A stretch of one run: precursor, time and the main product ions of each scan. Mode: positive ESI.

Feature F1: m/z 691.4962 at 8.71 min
95.082:173 133.088:95 184.070:315 184.888:110 313.271:147 549.483:217 550.494:149 551.501:445 552.510:165 691.496:999

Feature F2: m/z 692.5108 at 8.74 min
184.071:188 221.226:157 239.237:213 282.272:190 313.268:136 549.489:190 550.491:211 551.500:650 552.509:226 692.502:999

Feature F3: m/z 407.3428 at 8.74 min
142.161:139 149.025:92 155.075:107 169.074:226 184.070:577 195.091:119 264.269:307 265.265:107 289.092:87 407.340:999

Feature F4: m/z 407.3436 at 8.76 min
123.039:102 165.092:107 182.083:235 184.072:262 227.140:95 264.266:168 265.272:105 273.862:97 366.411:102 407.340:999

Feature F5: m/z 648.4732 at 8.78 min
85.095:114 117.088:119 264.267:176 282.278:117 411.316:136 509.498:127 603.712:119 632.609:108 646.615:156 648.479:999

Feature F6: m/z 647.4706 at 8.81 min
117.086:98 165.112:100 169.168:89 264.270:224 377.309:94 458.096:92 509.413:92 522.353:89 563.066:89 647.469:999

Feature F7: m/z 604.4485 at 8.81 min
112.033:142 120.968:161 194.999:140 428.312:136 478.325:147 480.414:145 586.431:129 601.512:129 602.393:126 604.450:999

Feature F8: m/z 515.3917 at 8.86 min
164.926:115 174.954:128 205.044:138 209.909:109 219.029:120 246.282:142 461.472:118 465.340:118 496.262:111 515.389:999

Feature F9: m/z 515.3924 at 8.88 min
108.139:49 213.016:56 283.258:72 308.267:50 341.834:54 452.168:62 468.722:52 512.510:88 513.359:55 515.393:999

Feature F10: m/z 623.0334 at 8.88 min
206.984:142 264.266:278 393.976:160 415.974:301 455.990:155 475.994:193 477.989:360 540.006:999 558.016:171 623.036:997

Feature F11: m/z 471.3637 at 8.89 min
123.116:131 169.106:176 219.109:122 239.052:110 311.255:112 345.198:117 353.270:119 469.199:112 469.351:122 471.363:999

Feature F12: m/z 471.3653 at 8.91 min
104.103:83 140.069:82 160.924:78 191.116:87 226.216:77 238.109:90 258.267:74 468.455:77 469.305:75 471.365:999

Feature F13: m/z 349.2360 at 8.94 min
121.026:184 122.024:78 122.040:78 148.975:79 149.023:999 150.028:126 153.047:100 170.056:82 172.995:81 347.347:86

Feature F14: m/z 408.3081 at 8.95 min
111.092:450 124.998:493 149.033:524 162.038:468 164.103:543 182.087:606 184.070:549 192.131:462 250.178:999 251.186:724

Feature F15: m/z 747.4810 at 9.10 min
89.057:55 163.144:52 184.072:326 185.076:52 199.129:58 337.286:64 385.234:999 386.236:338 603.530:100 605.542:100

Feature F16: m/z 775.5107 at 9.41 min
81.067:43 181.945:42 184.071:134 282.268:42 282.816:71 284.819:51 399.250:999 399.313:42 400.254:486 401.257:102

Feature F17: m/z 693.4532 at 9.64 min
193.088:79 227.133:96 353.218:97 437.211:209 438.222:91 505.350:154 551.507:188 552.512:119 691.505:132 693.456:999

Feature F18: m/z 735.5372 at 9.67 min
117.090:253 184.072:999 186.074:113 213.205:127 233.172:134 302.199:111 304.228:113 320.237:110 414.260:113 592.530:134

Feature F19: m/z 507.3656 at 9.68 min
147.095:130 174.150:132 195.097:128 207.099:149 221.114:126 251.119:157 282.285:128 313.271:124 505.402:172 507.364:999

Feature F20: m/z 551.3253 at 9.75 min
109.052:97 133.078:99 254.277:97 259.126:86 264.269:384 278.287:102 282.277:86 391.349:96 495.292:111 551.325:999

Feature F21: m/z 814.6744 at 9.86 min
117.092:133 121.099:114 184.072:999 185.076:98 264.267:277 266.266:66 616.601:87 617.601:98 619.633:84 636.619:64

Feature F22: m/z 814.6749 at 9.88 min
133.082:210 184.072:999 258.149:59 264.266:128 282.281:70 604.618:80 605.619:63 616.605:119 617.611:77 634.605:74

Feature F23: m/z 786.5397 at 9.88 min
117.090:431 175.133:518 182.162:172 184.072:999 186.123:734 215.144:415 233.173:305 235.161:170 273.181:182 786.531:396

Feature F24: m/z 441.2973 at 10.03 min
105.064:155 109.100:165 110.070:174 125.136:157 132.102:155 141.068:162 177.185:153 315.156:250 383.322:246 441.291:999

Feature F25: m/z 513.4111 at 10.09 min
177.876:134 184.137:126 214.009:116 256.265:147 275.278:118 436.230:120 454.393:124 457.288:140 470.328:120 513.412:999

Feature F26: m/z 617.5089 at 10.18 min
111.119:380 331.261:385 331.953:502 393.975:619 441.288:519 540.002:999 558.022:474 615.480:497 615.575:458 617.518:491

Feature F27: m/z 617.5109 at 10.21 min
199.125:487 249.013:249 281.100:252 374.184:260 441.352:252 477.980:362 540.006:999 561.354:256 615.588:615 617.519:285

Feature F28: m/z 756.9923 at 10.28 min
87.042:263 175.124:200 184.073:999 200.119:286 203.130:263 229.141:290 233.173:242 287.191:240 591.497:476 618.512:225

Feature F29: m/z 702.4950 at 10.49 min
184.073:999 185.077:100 233.175:87 234.181:86 260.162:295 302.210:90 533.317:104 563.498:140 605.561:117 606.563:89

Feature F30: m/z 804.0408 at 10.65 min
87.042:488 117.087:437 145.085:221 175.133:610 200.117:999 218.147:227 259.162:272 291.214:338 319.214:284 338.212:221

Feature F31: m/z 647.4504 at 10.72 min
87.043:149 117.089:134 252.268:255 262.134:125 264.267:999 265.273:272 332.058:160 361.360:141 479.264:169 645.472:132

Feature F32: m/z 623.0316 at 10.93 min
313.178:299 351.957:239 393.970:241 456.008:239 475.991:251 477.990:251 540.006:734 553.386:305 558.017:338 623.034:999

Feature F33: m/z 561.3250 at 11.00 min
81.035:136 264.270:191 282.279:209 310.309:330 470.320:174 515.322:363 559.378:569 559.447:134 559.518:415 561.324:999

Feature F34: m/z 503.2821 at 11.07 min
107.959:182 247.054:175 342.764:192 358.178:205 399.239:198 457.279:404 458.271:168 501.329:306 501.506:222 503.280:999

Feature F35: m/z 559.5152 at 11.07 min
105.003:344 109.102:316 133.070:257 271.043:261 312.294:527 315.184:261 367.112:271 392.027:266 515.324:385 559.510:999

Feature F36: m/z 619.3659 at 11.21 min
264.268:261 353.824:197 415.967:215 417.021:221 435.250:275 477.988:277 540.003:732 616.493:240 616.571:210 619.368:999

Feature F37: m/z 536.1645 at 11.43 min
150.048:282 262.254:404 264.266:658 280.263:285 281.052:469 282.278:807 299.063:999 299.306:404 415.037:288 453.792:310

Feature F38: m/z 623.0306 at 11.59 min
99.080:425 123.041:564 157.082:409 157.121:425 264.270:415 308.336:356 413.969:393 477.990:500 540.004:999 623.038:638

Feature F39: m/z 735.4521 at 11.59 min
117.084:181 133.008:147 164.004:198 175.127:145 179.111:140 184.070:999 286.189:242 535.358:203 641.510:149 735.446:566

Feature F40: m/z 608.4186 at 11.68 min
87.043:97 264.270:159 333.221:117 420.371:90 451.393:85 526.425:90 549.328:87 605.390:119 605.539:104 608.419:999

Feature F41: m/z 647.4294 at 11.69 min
80.944:121 133.092:119 205.100:123 264.277:172 501.291:121 608.421:999 609.427:236 644.604:125 645.350:111 647.420:170

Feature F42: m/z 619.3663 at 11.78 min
90.978:289 159.880:225 225.045:271 393.967:325 477.990:446 540.007:539 541.452:260 615.557:232 617.440:524 619.370:999

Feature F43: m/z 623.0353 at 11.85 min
117.088:489 181.895:293 415.968:371 475.981:407 477.986:360 540.004:999 558.019:399 620.376:324 621.436:293 623.039:628

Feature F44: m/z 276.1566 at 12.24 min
146.058:256 147.073:168 174.054:399 175.061:999 189.070:141 200.068:150 201.067:104 243.128:113 256.264:138 274.187:161

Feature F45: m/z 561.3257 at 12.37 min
95.081:151 306.278:144 327.223:134 437.192:163 473.269:124 515.310:266 516.310:134 559.386:560 559.517:163 561.323:999

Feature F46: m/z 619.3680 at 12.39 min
299.263:131 331.992:153 355.310:135 414.973:184 435.260:129 519.980:135 540.002:346 560.511:126 573.358:129 619.362:999

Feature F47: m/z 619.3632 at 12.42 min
247.206:182 249.930:249 293.094:182 415.964:246 444.112:193 477.991:225 539.998:324 558.012:338 617.451:292 619.371:999

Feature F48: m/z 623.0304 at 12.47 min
125.991:250 208.965:242 395.964:272 457.984:308 475.990:250 540.009:349 540.059:320 620.365:444 620.403:250 623.040:999

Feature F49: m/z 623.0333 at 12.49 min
366.149:302 416.988:277 539.999:999 560.503:383 619.371:722 620.371:326 620.434:265 620.608:253 621.504:302 623.040:277

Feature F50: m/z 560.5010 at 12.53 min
133.100:72 184.070:55 193.119:50 264.276:56 391.224:55 399.187:55 515.317:151 516.312:101 557.452:67 560.501:999

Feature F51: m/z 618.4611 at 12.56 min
82.942:120 201.970:125 289.941:117 318.313:120 373.966:115 477.990:127 560.501:999 561.507:224 615.564:139 618.462:146

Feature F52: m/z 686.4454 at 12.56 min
157.122:145 172.108:142 356.079:163 443.302:134 503.410:182 560.500:999 561.506:393 562.504:214 596.565:132 684.585:134

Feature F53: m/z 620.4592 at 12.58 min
336.941:261 364.257:261 373.164:261 413.977:292 477.987:513 540.003:828 560.498:999 561.499:765 562.483:270 617.433:351

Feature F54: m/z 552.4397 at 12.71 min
89.059:130 222.280:123 288.195:999 289.198:212 290.198:108 312.290:91 316.223:85 465.246:97 550.525:85 550.628:323

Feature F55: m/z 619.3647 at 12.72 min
144.130:383 220.978:273 243.939:291 289.230:273 329.115:258 355.286:277 475.998:306 477.979:339 616.590:354 619.360:999

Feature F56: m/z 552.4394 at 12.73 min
83.927:85 121.077:115 135.118:93 175.009:85 283.263:98 288.194:999 289.194:150 298.351:98 355.065:97 550.630:460

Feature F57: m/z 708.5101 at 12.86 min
439.200:120 495.267:496 496.272:262 551.328:922 552.328:450 607.388:999 608.395:446 663.451:878 664.453:423 665.458:127

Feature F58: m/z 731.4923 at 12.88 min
184.071:59 252.160:38 663.452:56 685.432:87 686.437:999 687.440:847 688.445:264 689.441:49 690.444:40 727.478:43

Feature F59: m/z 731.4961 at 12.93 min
87.041:51 283.265:66 633.596:48 685.435:70 686.439:881 687.445:999 687.544:67 688.443:342 688.554:50 729.501:65

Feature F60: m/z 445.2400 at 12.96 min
154.054:131 199.115:124 200.067:154 240.973:129 262.050:124 341.196:133 357.185:131 399.234:330 443.323:149 445.245:999

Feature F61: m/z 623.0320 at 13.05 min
264.269:491 372.955:396 455.981:407 477.981:703 540.006:396 541.005:419 575.364:391 620.379:435 621.364:419 623.031:999

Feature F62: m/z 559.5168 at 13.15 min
181.946:145 184.890:152 216.924:152 226.951:143 302.933:152 361.708:181 376.252:150 516.341:141 557.457:230 559.518:999

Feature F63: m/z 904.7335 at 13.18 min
124.086:137 226.948:222 235.168:123 242.283:999 243.287:492 244.169:140 247.167:617 575.502:167 576.561:128 663.453:287

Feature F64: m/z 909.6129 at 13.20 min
124.086:365 125.087:58 162.076:43 226.951:44 247.166:999 248.170:245 283.021:43 577.515:49 578.510:43 665.455:44

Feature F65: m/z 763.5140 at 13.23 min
101.071:134 101.089:149 184.072:999 185.075:143 186.079:165 199.801:104 498.324:109 522.103:129 544.671:107 763.507:144

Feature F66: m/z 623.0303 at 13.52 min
125.987:224 331.957:178 393.971:422 455.986:252 475.987:346 477.990:524 540.004:836 541.008:258 558.015:265 623.031:999

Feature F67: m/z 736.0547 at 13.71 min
115.034:215 185.077:157 497.863:142 582.255:140 588.811:171 594.744:111 618.811:113 622.034:144 644.007:999 645.017:226

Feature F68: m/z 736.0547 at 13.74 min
538.370:127 555.122:125 558.934:123 584.612:119 587.880:134 614.536:114 622.039:129 644.010:999 645.012:347 676.380:121

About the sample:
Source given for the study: Homo sapiens
MS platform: maXis
Preparation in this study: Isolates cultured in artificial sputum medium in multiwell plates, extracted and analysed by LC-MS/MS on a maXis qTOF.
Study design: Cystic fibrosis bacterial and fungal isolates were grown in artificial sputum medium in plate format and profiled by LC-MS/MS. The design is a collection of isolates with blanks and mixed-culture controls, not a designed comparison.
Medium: artificial sputum medium
Material: culture
Title: CF Strains ASM Media
MassIVE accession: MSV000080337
